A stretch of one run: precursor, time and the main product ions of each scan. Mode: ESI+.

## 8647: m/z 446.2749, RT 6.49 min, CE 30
180.1016 100
88.1120 97
120.0807 72
331.4547 27
51.2645 26
154.4154 24
80.1982 24

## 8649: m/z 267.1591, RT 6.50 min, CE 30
212.2412 100
123.0796 100
84.0802 95

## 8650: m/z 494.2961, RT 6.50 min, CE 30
59.0604 100
92.0928 91
368.0053 83
99.0438 82
424.3541 72
113.0594 63

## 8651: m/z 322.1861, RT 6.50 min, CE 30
57.4227 100
109.5502 100
68.6491 96
70.9370 88
121.4922 87

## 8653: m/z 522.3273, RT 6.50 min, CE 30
88.1118 100
244.8627 41
217.8966 36
187.9945 36
59.0604 34

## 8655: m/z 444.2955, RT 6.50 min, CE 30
88.1119 100
102.1276 50
325.3044 41
420.4635 41

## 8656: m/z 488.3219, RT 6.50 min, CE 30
88.1120 100
345.3205 48
59.0604 47
99.0441 44
88.0754 32
102.1275 28

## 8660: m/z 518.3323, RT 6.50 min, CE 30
88.1121 100
57.9892 50
277.2148 48
102.1265 48
59.0606 47
123.0816 47
85.9234 46
193.8245 44
69.0641 44
157.1813 44
153.8319 43

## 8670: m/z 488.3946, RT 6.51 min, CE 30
88.1118 100
59.0604 83
431.7625 36
145.8134 36
78.9084 36
80.0413 34

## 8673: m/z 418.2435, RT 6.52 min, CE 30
88.1121 100
59.0605 35
286.1687 33
99.1017 32
74.0004 31
59.0044 30

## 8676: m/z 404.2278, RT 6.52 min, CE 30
88.1122 100
102.1281 42
305.9591 38
362.9521 30

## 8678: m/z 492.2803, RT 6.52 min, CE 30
102.1274 100
59.0603 49
447.1444 39
110.1092 39

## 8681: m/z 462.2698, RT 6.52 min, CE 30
123.0812 100
159.0652 96
113.0601 91
385.3196 83
102.1279 75
88.1123 70
353.2751 64

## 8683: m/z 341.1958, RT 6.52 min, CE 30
338.9962 100
290.2457 95
224.8137 89
249.9162 85
106.8475 85
253.9488 85
63.0443 84
199.9750 83
132.9381 82
205.1142 82
177.2167 81
79.0335 80
259.2892 80
277.8515 79
140.8288 78
182.0944 78
119.9918 78
108.0175 77
210.1950 77
151.1497 77
108.1069 76
302.7815 76
132.9244 76
229.1222 75
266.2243 75
60.8927 74
218.0112 73
53.0068 71

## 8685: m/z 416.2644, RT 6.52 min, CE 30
88.1121 100
331.1070 30
360.8535 27
228.1858 25

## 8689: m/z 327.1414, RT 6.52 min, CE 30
69.0402 100
228.2619 100
121.1029 95
254.0689 89

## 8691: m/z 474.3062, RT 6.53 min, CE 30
88.1122 100
59.0603 41
223.8370 32
81.9782 27

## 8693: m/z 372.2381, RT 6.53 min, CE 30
88.1122 100
114.7651 27
196.9120 26
93.1605 25
222.3384 24
58.2025 24
139.0797 24

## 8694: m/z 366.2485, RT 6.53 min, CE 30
79.9472 100
118.8730 99
250.7621 87

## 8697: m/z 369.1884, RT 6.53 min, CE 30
369.1895 100
116.5700 61
86.8143 56
50.3534 53

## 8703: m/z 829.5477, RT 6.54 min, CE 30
184.0732 100
185.0767 30
186.0777 16
125.0000 3

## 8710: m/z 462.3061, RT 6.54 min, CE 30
88.1119 100
102.1273 66
435.2537 34
259.9682 33
372.8361 32

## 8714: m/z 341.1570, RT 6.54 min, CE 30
341.1528 100
217.5261 43
50.0554 43
50.0519 41

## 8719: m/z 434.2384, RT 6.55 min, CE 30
88.1118 100
279.3210 60
163.8873 49
130.0255 49
272.3377 48
59.9905 46

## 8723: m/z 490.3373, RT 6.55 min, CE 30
88.1121 100
59.0605 32
465.8818 31
96.0565 30
91.1054 28

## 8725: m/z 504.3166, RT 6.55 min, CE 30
88.1120 100
99.0441 78
59.0602 72
84.8987 49

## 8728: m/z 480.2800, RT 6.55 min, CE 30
86.7624 100
80.1704 91
97.2003 88
72.0811 87
146.4167 83
442.8380 83
92.7604 80
195.0936 79

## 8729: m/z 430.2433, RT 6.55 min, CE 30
88.1120 100
55.3814 40
299.5518 39
157.6439 36
292.1130 34

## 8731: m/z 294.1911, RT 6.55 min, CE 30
61.4970 100
73.8174 87
91.9128 83
92.8710 80
222.3413 80

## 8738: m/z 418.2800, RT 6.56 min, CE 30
97.0646 100
88.1119 90
59.0603 83
155.8095 50
174.0873 48

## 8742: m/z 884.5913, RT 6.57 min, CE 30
184.0734 100
863.8462 3
297.4331 3
417.5636 3
194.8018 3

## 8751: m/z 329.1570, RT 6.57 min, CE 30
329.1573 100
112.3662 79
81.2175 75
191.0006 67
214.4821 66
217.6458 61

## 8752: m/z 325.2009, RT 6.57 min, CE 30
121.1014 100
159.1164 78
99.0426 75
203.9235 70
56.9172 68

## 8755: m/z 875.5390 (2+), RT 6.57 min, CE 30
857.5512 100
858.0494 86
858.5550 49
166.1590 44
216.1243 43
1549.9403 32
367.2610 26
202.1088 24
650.4426 17
567.3669 17
750.4875 16
1548.9067 16
184.0736 16
1416.9011 15
485.2868 15
1133.7341 14
385.3796 13
258.8085 13
675.5291 12
452.5249 12
696.8603 12
270.4753 11
225.9460 11
438.0521 11

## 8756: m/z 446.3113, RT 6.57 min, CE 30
88.1120 100
180.1031 39
120.0799 39
99.0439 32
326.3343 28

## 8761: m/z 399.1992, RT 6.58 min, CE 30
102.1270 100
399.1980 91
91.6760 71

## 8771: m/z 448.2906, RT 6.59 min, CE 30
88.1119 100
59.0604 29
99.0443 25
151.9307 24

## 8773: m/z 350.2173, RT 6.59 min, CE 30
51.7384 100
62.3366 100
169.3948 98
155.9048 93

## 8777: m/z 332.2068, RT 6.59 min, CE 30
88.1120 100
210.3428 73
99.6780 73
169.0849 66
65.8795 64
72.1551 62
256.6999 59
156.5870 58
129.8793 58

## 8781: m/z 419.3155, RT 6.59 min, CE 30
149.0235 100
71.0855 81
59.0603 55
57.0700 54
85.1012 48
324.7274 30
119.1553 30

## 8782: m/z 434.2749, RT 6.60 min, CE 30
88.1119 100
365.6223 49
235.2372 48
77.5646 46
146.7700 46
100.5997 46
79.8159 42
105.6777 42

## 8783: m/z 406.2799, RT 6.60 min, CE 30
88.1114 100
325.3340 80
209.1972 80
299.9634 71
63.9347 66

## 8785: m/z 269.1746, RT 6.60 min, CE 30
104.9918 100
54.4270 65
65.6068 53
159.7359 51
115.0748 51
168.2487 50
108.6373 48
65.6846 48
73.1399 46

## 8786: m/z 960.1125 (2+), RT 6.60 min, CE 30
942.6238 100
942.1257 95
166.1589 28
184.1702 24
1719.0913 21
943.1268 19
1718.0812 19
791.5305 10
750.5072 7
1416.9045 7
202.1089 7
367.2575 6
892.5789 6
759.9979 6
184.0747 6
285.1841 5

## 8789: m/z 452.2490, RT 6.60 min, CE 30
133.0859 100
384.1184 63
410.3021 55
132.2623 49
52.7400 48

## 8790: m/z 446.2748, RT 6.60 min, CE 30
88.1119 100
102.1275 69
61.6349 50
137.3781 45
224.9593 44
104.5857 42

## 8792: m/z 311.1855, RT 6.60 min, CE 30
59.4115 100
130.0431 94
56.2879 87
171.2916 86
98.2180 80

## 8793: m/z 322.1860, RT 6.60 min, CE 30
269.9985 100
77.9947 92
138.9473 82
137.1080 72

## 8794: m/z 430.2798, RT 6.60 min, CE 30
88.1120 100
327.8742 47
65.9711 43
428.0717 41
130.0931 41
229.2526 40

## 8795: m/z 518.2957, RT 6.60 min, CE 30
88.1126 100
342.0148 96
74.9405 92
508.8959 85

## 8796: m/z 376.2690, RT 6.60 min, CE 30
97.0644 100
88.1120 94
257.1329 75
229.0699 73
206.1888 72
309.0642 67
59.0045 67

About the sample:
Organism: Caenorhabditis elegans
MS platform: Thermo Orbitrap ID-X Tribrid
Study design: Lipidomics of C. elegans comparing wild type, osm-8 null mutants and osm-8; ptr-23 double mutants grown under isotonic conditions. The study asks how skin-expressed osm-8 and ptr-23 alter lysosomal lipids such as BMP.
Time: day 1 adult
Medium: NGM plates with OP50, 51 mM NaCl
Method: positive mode lipidomics, C18
Genotype: osm-8(dr170) mutant
Material: whole worms (day 1 adults)
Dataset: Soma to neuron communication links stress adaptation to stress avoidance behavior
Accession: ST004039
